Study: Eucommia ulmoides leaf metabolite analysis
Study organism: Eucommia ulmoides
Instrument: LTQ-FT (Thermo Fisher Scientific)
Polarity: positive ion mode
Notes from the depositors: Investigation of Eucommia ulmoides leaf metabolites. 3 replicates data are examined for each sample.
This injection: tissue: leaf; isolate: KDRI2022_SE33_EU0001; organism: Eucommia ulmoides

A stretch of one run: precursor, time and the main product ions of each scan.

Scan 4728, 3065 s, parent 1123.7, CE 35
mz|relative abundance
863.4|2.5
898.6|1.8
948.6|1.5
994.6|7.6
1037.7|4.1
1061.7|1.5
1065.6|100.0
1066.7|2.8
1095.6|3.4
1105.7|24.3
1106.7|1.1

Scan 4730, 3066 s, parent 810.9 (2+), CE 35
mz|relative abundance
308.2|1.9
421.3|1.7
439.2|1.4
456.3|1.5
538.2|1.9
555.3|1.4
665.9|8.0
666.5|6.6
671.3|1.2
680.1|49.0
681.0|3.8
722.6|12.5
727.8|4.9
736.6|100.0
780.6|1.2
788.1|14.2
789.0|1.4
793.2|7.0
794.0|2.1
801.8|2.6
994.5|3.2
995.5|2.1
1065.5|7.8
1066.5|3.2
1164.5|14.8
1165.6|9.1
1166.7|1.3
1221.5|6.5
1222.6|4.0
1358.6|1.1

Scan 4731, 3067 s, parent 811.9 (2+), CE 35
mz|relative abundance
308.2|2.6
439.2|1.7
456.2|1.6
538.3|1.4
666.3|13.8
667.1|4.8
671.7|2.2
680.3|52.3
681.1|17.2
722.9|13.9
723.7|4.3
727.8|2.6
728.4|4.1
729.1|1.6
736.9|100.0
737.6|37.3
780.3|1.6
781.3|1.3
788.6|22.7
789.5|2.8
793.7|9.7
794.5|3.1
802.2|9.1
994.5|2.5
995.5|3.6
1065.5|3.5
1066.5|8.3
1067.5|2.3
1164.6|7.4
1165.5|18.4
1166.6|7.9
1167.6|1.6
1221.6|2.8
1222.6|8.7
1223.6|3.7
1359.7|1.5

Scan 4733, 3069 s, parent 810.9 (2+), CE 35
mz|relative abundance
308.2|2.1
421.3|1.3
439.1|1.4
456.2|1.7
538.3|1.4
555.3|1.3
609.4|1.1
666.1|13.9
679.9|30.4
680.5|20.9
681.6|1.0
722.4|6.6
723.1|7.4
727.8|4.7
728.5|1.4
736.6|100.0
737.5|6.7
780.3|1.4
788.1|17.3
789.0|1.7
793.2|6.0
794.0|3.0
801.7|2.3
994.5|3.9
995.5|1.9
1065.5|7.5
1066.5|3.3
1164.6|16.6
1165.6|9.4
1166.7|1.5
1221.5|6.9
1222.6|3.7
1358.5|1.1

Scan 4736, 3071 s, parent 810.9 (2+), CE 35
mz|relative abundance
308.3|4.2
421.3|1.7
439.3|2.3
456.2|3.2
538.3|3.1
555.3|2.0
609.3|1.7
626.3|1.6
666.1|24.4
671.7|2.0
679.9|57.5
680.5|36.5
681.7|1.5
722.4|15.7
723.0|12.9
727.7|7.0
728.6|2.4
736.4|100.0
737.0|72.1
779.8|2.0
788.1|31.7
789.0|2.4
793.2|12.3
794.1|5.3
801.7|5.3
994.4|7.2
995.5|2.7
1065.5|11.8
1066.5|6.3
1136.5|1.5
1164.5|28.9
1165.6|14.8
1166.7|1.9
1221.6|13.2
1222.6|7.8
1358.6|2.4

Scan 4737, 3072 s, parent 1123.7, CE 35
mz|relative abundance
863.4|3.0
898.6|1.9
948.6|1.3
994.6|7.2
1037.6|3.8
1061.7|1.4
1065.6|100.0
1066.6|2.9
1095.7|3.4
1105.7|25.1

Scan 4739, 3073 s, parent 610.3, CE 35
mz|relative abundance
174.2|2.6
192.2|1.5
195.1|14.6
196.2|1.7
224.2|2.7
236.2|6.3
237.2|1.1
336.3|1.4
337.3|1.5
348.3|1.6
349.3|1.2
365.3|10.5
366.3|5.7
368.3|9.6
369.2|3.9
380.4|1.8
397.3|83.4
398.3|29.3
404.3|1.5
413.3|1.4
434.2|2.9
436.2|15.0
437.2|4.3
448.2|100.0
449.2|35.1
560.3|1.4
577.3|18.1
578.3|10.8
591.4|2.6
592.3|3.4
593.3|1.1

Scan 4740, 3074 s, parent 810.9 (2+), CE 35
mz|relative abundance
308.3|2.6
421.3|1.3
439.3|1.5
456.3|1.7
538.3|1.6
626.4|1.2
666.2|14.7
671.1|1.4
680.1|54.2
722.5|11.0
723.2|6.0
727.9|7.3
736.6|100.0
780.4|2.0
788.2|19.4
792.9|3.1
793.5|4.4
794.1|1.7
994.4|3.8
995.5|1.8
1065.5|7.6
1066.5|3.4
1136.6|1.4
1164.6|18.8
1165.6|7.7
1166.6|1.7
1221.6|8.3
1222.6|4.2
1358.6|1.2

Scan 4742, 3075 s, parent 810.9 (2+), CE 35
mz|relative abundance
308.2|2.4
421.2|1.3
439.3|1.5
456.2|1.6
538.2|1.8
555.3|1.1
626.4|1.2
666.1|14.6
671.2|1.6
680.1|57.0
722.7|14.8
727.4|2.2
728.1|4.3
736.6|100.0
737.4|3.4
780.3|1.7
788.1|18.3
793.2|8.0
794.1|2.0
801.7|3.3
994.5|4.4
995.5|2.0
1065.5|7.6
1066.5|3.5
1136.6|1.0
1164.5|17.6
1165.6|8.9
1221.6|8.0
1222.6|4.1
1358.6|1.2

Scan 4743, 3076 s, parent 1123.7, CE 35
mz|relative abundance
863.5|2.5
898.6|1.8
948.6|1.3
994.6|7.5
1037.7|3.8
1061.7|1.6
1065.6|100.0
1066.6|3.3
1095.6|3.5
1105.7|23.9

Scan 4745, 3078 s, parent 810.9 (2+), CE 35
mz|relative abundance
308.3|3.0
421.4|2.2
439.4|2.2
538.4|2.5
555.3|2.1
626.4|2.5
658.2|1.8
666.1|22.6
667.1|2.0
671.3|2.7
680.0|79.4
680.9|7.8
681.7|2.0
722.6|21.0
723.5|2.1
727.7|9.9
728.5|3.0
736.3|100.0
737.0|72.6
780.4|2.4
788.1|24.8
789.0|2.9
793.2|11.3
794.1|4.6
801.7|6.7
994.5|6.0
995.5|3.1
1065.5|13.6
1066.5|5.5
1164.5|28.5
1165.6|13.2
1166.5|3.2
1221.6|12.5
1222.6|4.5
1223.7|2.4
1358.6|1.9

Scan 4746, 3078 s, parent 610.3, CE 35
mz|relative abundance
174.1|2.6
192.2|1.6
195.1|12.6
196.1|1.7
224.2|2.1
236.2|6.0
336.3|1.8
337.3|1.1
348.2|1.5
365.3|9.9
366.3|4.2
368.2|9.7
369.3|2.1
380.3|1.4
397.3|83.6
398.3|21.3
404.3|1.3
413.3|1.4
434.3|2.2
436.2|13.7
437.2|3.1
448.3|100.0
449.3|24.9
560.3|1.2
577.3|16.6
578.3|7.8
591.3|1.9
592.3|3.3

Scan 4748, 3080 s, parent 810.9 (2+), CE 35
mz|relative abundance
308.3|2.7
421.3|1.1
439.3|1.0
456.3|1.5
538.2|1.7
555.4|1.1
609.4|1.2
626.4|1.1
657.6|1.2
666.1|14.1
667.0|1.4
671.2|1.4
680.1|53.3
722.6|12.5
727.4|2.2
728.1|4.0
736.6|100.0
780.6|1.3
788.1|18.0
789.0|2.0
793.2|7.2
794.0|2.7
801.6|2.1
994.5|3.7
995.5|2.0
1065.5|6.7
1066.5|3.7
1164.5|16.4
1165.6|8.8
1166.5|1.8
1221.5|7.8
1222.6|4.9

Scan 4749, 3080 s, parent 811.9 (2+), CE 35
mz|relative abundance
308.2|3.0
439.3|1.7
456.3|2.1
538.3|1.8
666.4|13.1
667.1|8.1
671.7|1.9
680.3|46.4
681.0|30.6
723.1|18.7
724.0|2.7
728.3|5.7
729.1|2.2
736.9|100.0
737.6|54.0
788.7|26.3
789.5|4.1
793.7|9.9
794.5|4.9
795.2|1.5
801.9|2.4
802.6|5.2
994.5|2.5
995.5|4.8
996.5|1.7
1065.5|4.2
1066.6|7.5
1067.6|4.0
1164.6|8.2
1165.6|20.0
1166.6|10.1
1167.5|2.1
1221.6|3.6
1222.6|8.0
1223.6|5.3
1359.6|1.5

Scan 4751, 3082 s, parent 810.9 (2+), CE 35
mz|relative abundance
308.3|2.4
364.2|1.0
421.3|1.5
439.3|1.8
456.3|1.5
538.2|1.5
555.4|1.0
657.5|1.1
666.1|14.0
680.2|53.5
681.8|1.0
722.4|6.8
723.0|7.3
727.5|1.2
728.1|3.4
736.6|100.0
764.4|1.1
780.3|1.3
788.1|17.9
789.0|2.2
792.9|3.3
793.6|7.6
801.7|2.9
994.5|4.1
995.6|2.0
1065.5|6.5
1066.5|4.0
1164.5|16.4
1165.6|8.8
1166.7|1.2
1221.6|7.0
1222.6|4.4
1223.6|1.2

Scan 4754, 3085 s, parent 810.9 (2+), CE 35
mz|relative abundance
308.3|2.6
421.3|1.4
439.2|1.5
456.3|1.8
538.4|1.4
555.3|1.3
666.1|14.9
666.9|1.2
679.9|30.0
680.5|23.8
722.4|8.9
723.1|5.7
727.8|4.7
728.5|1.2
736.6|100.0
737.5|5.6
780.5|1.3
788.1|17.1
789.0|1.8
793.2|7.6
794.0|3.1
801.7|3.9
994.4|3.7
995.5|2.4
1065.5|8.1
1066.5|3.9
1164.6|16.6
1165.6|9.7
1166.7|1.4
1221.6|6.5
1222.6|4.3
1358.6|1.3

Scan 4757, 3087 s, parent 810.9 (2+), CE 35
mz|relative abundance
308.2|2.3
421.3|1.2
439.3|1.3
456.3|1.9
538.3|1.4
555.3|1.2
609.4|1.2
657.8|1.0
666.1|14.4
667.1|1.2
671.2|1.6
679.9|30.7
680.5|21.4
722.7|12.9
727.8|4.4
728.5|1.2
736.6|100.0
780.3|1.6
787.9|9.9
788.5|8.6
793.2|7.8
794.0|2.9
801.7|3.6
994.5|4.3
995.5|1.8
1065.5|7.5
1066.5|3.3
1164.6|17.0
1165.6|8.9
1166.6|1.0
1221.5|7.3
1222.6|4.0
1358.6|1.3

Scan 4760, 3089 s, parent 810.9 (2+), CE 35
mz|relative abundance
308.2|3.5
421.2|2.6
439.3|2.6
456.2|2.9
538.3|2.9
555.3|2.9
609.4|1.9
626.4|2.6
666.1|22.5
667.1|1.3
671.1|2.4
680.1|91.4
681.6|2.5
722.4|15.0
723.0|14.7
727.8|9.0
728.6|1.6
736.4|100.0
737.0|75.2
780.5|1.3
788.2|35.7
792.8|4.6
793.6|12.1
801.8|5.0
994.5|8.9
995.4|3.0
1065.5|13.6
1066.5|6.0
1136.6|1.8
1164.5|28.1
1165.6|14.8
1166.5|2.9
1181.5|1.3
1221.6|12.1
1222.6|7.5
1358.7|1.7

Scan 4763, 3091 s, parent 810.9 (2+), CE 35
mz|relative abundance
308.2|2.3
421.3|1.1
439.3|1.2
456.2|2.0
538.4|1.7
609.5|1.3
626.4|1.2
665.9|8.6
666.5|6.9
671.3|1.3
679.9|31.1
680.5|22.2
722.6|14.2
727.8|5.1
736.6|100.0
737.5|6.0
780.3|1.2
788.1|18.2
789.0|1.6
792.9|2.9
793.6|6.7
801.7|3.2
994.5|3.8
995.5|2.2
1065.5|7.6
1066.5|3.9
1164.5|16.1
1165.6|8.9
1166.6|1.4
1221.6|7.2
1222.6|4.4
1358.6|1.3

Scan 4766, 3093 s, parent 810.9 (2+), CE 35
mz|relative abundance
308.2|2.6
421.3|1.2
439.2|1.4
456.3|1.9
538.3|1.9
626.4|1.2
665.9|8.1
666.5|6.6
671.3|1.9
679.9|35.4
680.5|20.7
722.6|14.0
723.4|1.1
727.7|5.4
728.5|1.2
736.6|100.0
737.4|6.9
780.3|1.6
787.9|9.9
788.5|9.7
793.2|8.5
794.0|3.1
801.6|5.1
994.4|4.5
995.4|1.9
1065.5|8.3
1066.5|3.5
1136.6|1.2
1164.5|17.4
1165.6|10.1
1166.5|1.4
1221.6|7.7
1222.6|4.5
1358.6|1.1

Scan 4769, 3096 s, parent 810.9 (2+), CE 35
mz|relative abundance
308.2|2.3
421.4|1.3
439.2|1.4
456.3|1.5
538.3|2.0
626.3|1.2
666.2|15.6
671.2|2.8
680.1|51.2
681.0|4.5
722.4|9.8
723.0|8.0
723.6|1.3
727.7|4.9
728.5|2.2
736.6|100.0
737.5|7.9
780.3|1.8
788.1|18.1
788.9|1.5
792.9|3.6
793.6|6.8
801.7|3.6
994.5|3.3
995.5|1.4
1065.5|8.3
1066.5|3.6
1136.6|1.3
1164.5|17.5
1165.6|9.5
1166.5|2.7
1221.5|6.8
1222.5|4.2
1223.6|1.1
1358.6|1.3

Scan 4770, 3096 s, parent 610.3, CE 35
mz|relative abundance
174.2|2.2
192.2|1.5
195.1|12.3
196.1|1.5
224.2|2.2
236.2|4.9
237.3|1.0
336.2|1.9
337.3|1.2
348.2|1.6
354.4|1.0
365.3|9.3
366.3|4.3
368.3|9.3
369.3|2.2
380.3|1.4
397.3|71.6
398.3|23.5
404.2|1.4
413.3|1.2
434.3|2.6
436.2|13.5
437.3|3.6
448.3|100.0
449.3|26.2
560.4|1.1
577.3|16.5
578.3|8.6
591.3|1.9
592.3|3.1
593.3|1.1

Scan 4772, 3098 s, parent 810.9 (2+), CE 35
mz|relative abundance
308.2|2.1
421.3|1.3
439.2|1.5
456.3|1.4
538.3|1.7
626.3|1.0
666.1|15.0
667.0|1.2
671.2|1.2
679.9|32.6
680.5|21.8
722.7|12.5
727.8|5.2
728.5|1.2
736.7|100.0
780.3|1.0
788.2|19.4
793.2|7.5
794.0|2.0
801.5|1.5
802.1|1.0
994.4|3.7
995.5|1.8
1065.5|7.3
1066.5|3.5
1164.5|16.1
1165.6|9.0
1166.6|1.7
1221.6|6.7
1222.6|4.1
1358.6|1.4

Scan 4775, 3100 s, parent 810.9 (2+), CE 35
mz|relative abundance
308.2|2.2
421.3|1.1
439.2|1.5
456.3|1.7
538.3|1.6
555.3|1.3
609.2|1.2
626.3|1.1
665.9|11.3
666.6|5.0
671.2|1.8
680.1|52.9
681.1|3.2
722.6|12.7
727.7|4.6
728.4|1.3
736.6|100.0
737.5|4.9
780.3|1.4
788.1|18.7
789.0|1.4
792.6|1.0
793.3|7.1
794.0|3.0
801.4|1.7
802.1|1.4
994.5|4.5
995.5|1.7
1065.4|8.2
1066.5|4.0
1164.5|17.6
1165.6|9.2
1166.5|1.2
1221.6|8.1
1222.6|4.0

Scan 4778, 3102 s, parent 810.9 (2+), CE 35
mz|relative abundance
308.2|2.7
421.3|1.3
439.2|1.4
456.3|1.8
538.3|1.7
555.3|1.1
626.3|1.0
666.1|12.9
671.2|1.4
672.0|1.1
680.0|52.6
681.1|2.6
714.1|1.0
722.7|14.2
723.6|1.2
727.9|5.3
736.6|100.0
780.3|1.5
788.1|19.6
789.1|1.2
793.2|8.1
794.0|2.4
801.7|3.3
994.5|3.9
995.4|1.7
1065.5|6.9
1066.5|3.2
1136.5|1.0
1164.5|17.2
1165.5|8.9
1221.6|8.1
1222.6|4.2
1358.6|1.0

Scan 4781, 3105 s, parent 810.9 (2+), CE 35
mz|relative abundance
308.2|3.7
421.3|2.1
439.1|4.0
456.2|3.7
533.4|1.9
538.4|3.4
555.4|2.2
609.4|1.9
626.4|2.1
666.1|24.5
671.7|2.5
680.0|84.1
681.0|8.0
722.4|12.0
723.1|11.1
727.7|6.8
728.6|3.2
736.4|100.0
737.0|82.6
780.5|1.8
787.8|18.1
788.6|15.4
793.2|11.1
793.9|4.1
801.7|6.1
994.4|7.5
995.5|4.3
1065.5|14.4
1066.5|7.0
1136.5|2.1
1164.5|29.0
1165.6|17.1
1166.7|2.5
1221.5|11.8
1222.6|6.4
1358.6|2.1

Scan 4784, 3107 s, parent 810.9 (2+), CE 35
mz|relative abundance
308.3|2.3
421.2|1.1
439.3|1.3
456.2|2.0
538.3|1.4
609.4|1.1
626.4|1.2
666.1|13.2
671.3|1.6
680.1|46.9
680.9|3.3
722.4|8.0
723.1|4.6
727.4|1.3
728.1|4.3
736.6|100.0
780.2|1.3
788.1|17.5
789.0|1.4
793.1|8.1
794.0|2.5
801.8|3.5
994.4|3.9
995.5|1.3
1065.5|7.3
1066.5|3.1
1164.5|15.4
1165.5|9.1
1166.7|1.1
1221.5|6.9
1222.5|4.3
1358.6|1.1

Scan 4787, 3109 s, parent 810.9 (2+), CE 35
mz|relative abundance
308.2|2.1
421.4|1.5
439.2|1.5
456.2|1.7
538.3|2.1
555.3|1.3
626.4|1.0
666.2|15.7
671.4|1.7
680.1|52.5
681.0|3.8
722.4|8.4
723.0|6.8
727.4|2.4
728.1|4.3
736.6|100.0
737.5|7.9
780.4|1.4
788.1|18.8
789.0|1.5
792.8|2.7
793.6|8.2
801.6|2.9
994.4|3.9
995.5|1.9
1065.5|7.4
1066.5|3.5
1164.5|17.8
1165.6|8.6
1166.6|1.1
1221.6|8.3
1222.6|3.9
1358.6|1.2

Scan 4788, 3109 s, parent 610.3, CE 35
mz|relative abundance
174.1|2.5
192.2|1.7
195.1|15.0
196.1|2.1
224.1|2.5
236.2|6.4
237.3|1.1
336.3|1.6
337.3|1.3
348.3|1.8
365.3|11.4
366.3|5.3
368.3|9.5
369.3|2.7
380.3|1.7
397.3|84.7
398.3|25.6
404.3|1.5
413.3|1.5
434.2|2.6
435.6|1.2
436.2|13.9
437.2|4.5
448.2|100.0
449.2|30.8
560.3|1.1
577.3|17.8
578.3|9.8
591.3|2.3
592.3|4.1
593.2|1.3

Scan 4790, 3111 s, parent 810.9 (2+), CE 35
mz|relative abundance
308.3|3.5
421.3|2.1
439.2|2.1
456.3|3.3
538.3|2.3
555.4|2.4
609.4|1.6
626.3|1.8
665.9|16.5
666.6|9.0
671.3|2.7
680.1|80.6
681.0|6.6
682.4|1.6
722.6|21.0
723.6|2.1
727.8|8.1
728.6|2.2
736.4|100.0
737.0|77.0
788.2|27.9
789.0|2.9
793.2|14.3
794.0|3.9
801.7|6.5
994.5|7.4
995.5|2.7
1065.5|12.1
1066.6|5.7
1136.6|1.8
1164.5|28.2
1165.5|14.2
1166.6|2.4
1221.6|10.5
1222.6|6.5
1358.7|2.0
